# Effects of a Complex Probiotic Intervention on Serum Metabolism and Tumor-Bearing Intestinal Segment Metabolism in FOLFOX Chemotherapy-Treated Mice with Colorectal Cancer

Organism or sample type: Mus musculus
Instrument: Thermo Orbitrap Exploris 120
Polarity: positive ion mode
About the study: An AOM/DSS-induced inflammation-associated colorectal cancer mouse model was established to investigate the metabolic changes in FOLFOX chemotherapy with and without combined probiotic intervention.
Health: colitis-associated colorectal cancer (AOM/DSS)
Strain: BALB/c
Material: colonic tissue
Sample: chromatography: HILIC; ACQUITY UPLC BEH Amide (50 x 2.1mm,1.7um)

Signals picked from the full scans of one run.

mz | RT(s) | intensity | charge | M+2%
826.596 | 47 | 6.5e5 | 1 | -
212.118 | 47 | 6.0e5 | - | -
664.526 | 47 | 5.7e5 | - | -
802.593 | 47 | 4.9e5 | - | -
814.686 | 47 | 4.3e5 | - | -
824.573 | 47 | 2.6e5 | - | -
184.133 | 47 | 1.8e6 | - | -
248.114 | 47 | 7.7e5 | - | -
372.274 | 47 | 6.6e5 | - | -
800.580 | 47 | 5.7e5 | - | -
159.076 | 47 | 4.0e5 | - | -
150.055 | 47 | 3.3e5 | - | -
187.107 | 47 | 3.1e5 | - | -
401.262 | 47 | 2.8e5 | - | -
312.217 | 47 | 2.7e5 | - | -
411.187 | 48 | 8.4e5 | - | -
811.666 | 48 | 7.4e5 | 1 | -
760.536 | 48 | 4.7e5 | - | -
175.086 | 48 | 3.2e5 | - | -
282.119 | 49 | 1.1e6 | - | -
232.129 | 49 | 7.7e5 | - | -
214.118 | 49 | 5.2e5 | - | -
215.102 | 49 | 3.8e5 | - | -
449.345 | 49 | 3.8e5 | - | -
344.212 | 49 | 2.4e6 | 1 | -
242.284 | 49 | 1.7e6 | 1 | -
400.306 | 49 | 1.3e6 | 1 | -
428.373 | 49 | 1.2e6 | 1 | -
813.682 | 49 | 9.4e5 | - | -
75.100 | 49 | 6.9e5 | - | -
660.512 | 49 | 5.2e5 | 1 | -
166.050 | 49 | 3.2e5 | - | -
801.582 | 49 | 3.0e5 | - | -
377.230 | 49 | 2.9e5 | - | -
799.566 | 49 | 2.9e5 | - | -
427.361 | 49 | 2.8e5 | - | -
274.274 | 50 | 1.9e6 | 1 | -
200.237 | 50 | 1.1e6 | - | -
173.071 | 50 | 6.1e5 | - | -
286.310 | 50 | 4.8e5 | - | -
189.066 | 50 | 4.3e5 | - | -
444.332 | 50 | 3.7e5 | - | -
496.419 | 50 | 2.8e5 | - | -
731.607 | 51 | 1.3e6 | - | -
145.072 | 51 | 9.3e5 | - | -
440.300 | 51 | 6.5e5 | 1 | -
414.285 | 51 | 3.9e5 | - | -
248.124 | 51 | 3.6e5 | - | -
116.045 | 51 | 3.1e5 | - | -
125.071 | 51 | 3.0e5 | - | -
102.066 | 51 | 2.9e5 | - | -
412.269 | 51 | 2.8e5 | - | -
129.102 | 51 | 2.7e5 | - | -
426.357 | 51 | 1.1e6 | - | -
701.561 | 51 | 9.0e5 | - | -
78.175 | 51 | 6.3e5 | - | -
199.080 | 51 | 5.8e5 | - | -
388.269 | 51 | 5.0e5 | - | -
118.086 | 51 | 4.3e5 | - | -
115.050 | 51 | 3.5e5 | - | -
73.040 | 51 | 2.9e5 | - | -
757.623 | 51 | 2.6e5 | - | -
300.326 | 51 | 2.6e5 | - | -
175.082 | 52 | 3.4e6 | - | -
88.112 | 52 | 2.1e6 | - | -
108.055 | 52 | 1.9e6 | - | -
197.064 | 52 | 9.6e5 | - | -
103.050 | 52 | 7.7e5 | - | -
513.318 | 52 | 5.3e5 | 1 | -
729.596 | 52 | 5.0e5 | - | -
169.076 | 52 | 4.8e5 | - | -
169.060 | 52 | 3.0e5 | - | -
235.119 | 52 | 1.5e6 | - | -
191.081 | 52 | 1.0e6 | - | -
281.095 | 52 | 6.6e5 | - | -
180.087 | 52 | 5.4e5 | - | -
140.118 | 52 | 4.8e5 | - | -
214.253 | 52 | 2.9e5 | - | -
147.044 | 52 | 2.8e5 | - | -
129.066 | 52 | 2.8e5 | - | -
495.307 | 52 | 2.7e5 | - | -
186.221 | 53 | 2.9e6 | 1 | -
290.134 | 53 | 1.8e6 | 1 | -
181.028 | 53 | 1.1e6 | - | -
307.201 | 53 | 1.0e6 | - | -
149.071 | 53 | 5.0e5 | - | -
393.225 | 53 | 4.0e5 | - | -
326.089 | 53 | 3.8e5 | - | -
116.070 | 53 | 3.7e5 | - | -
511.303 | 53 | 3.6e5 | - | -
167.048 | 53 | 3.4e5 | - | -
509.288 | 53 | 3.3e5 | - | -
331.197 | 53 | 3.3e5 | - | -
100.076 | 53 | 3.2e5 | - | -
128.082 | 53 | 3.0e5 | - | -
104.070 | 53 | 2.9e5 | - | -
260.160 | 53 | 2.9e5 | - | -
312.117 | 53 | 2.7e5 | - | -
110.071 | 54 | 5.7e5 | - | -
566.332 | 54 | 5.0e5 | - | -
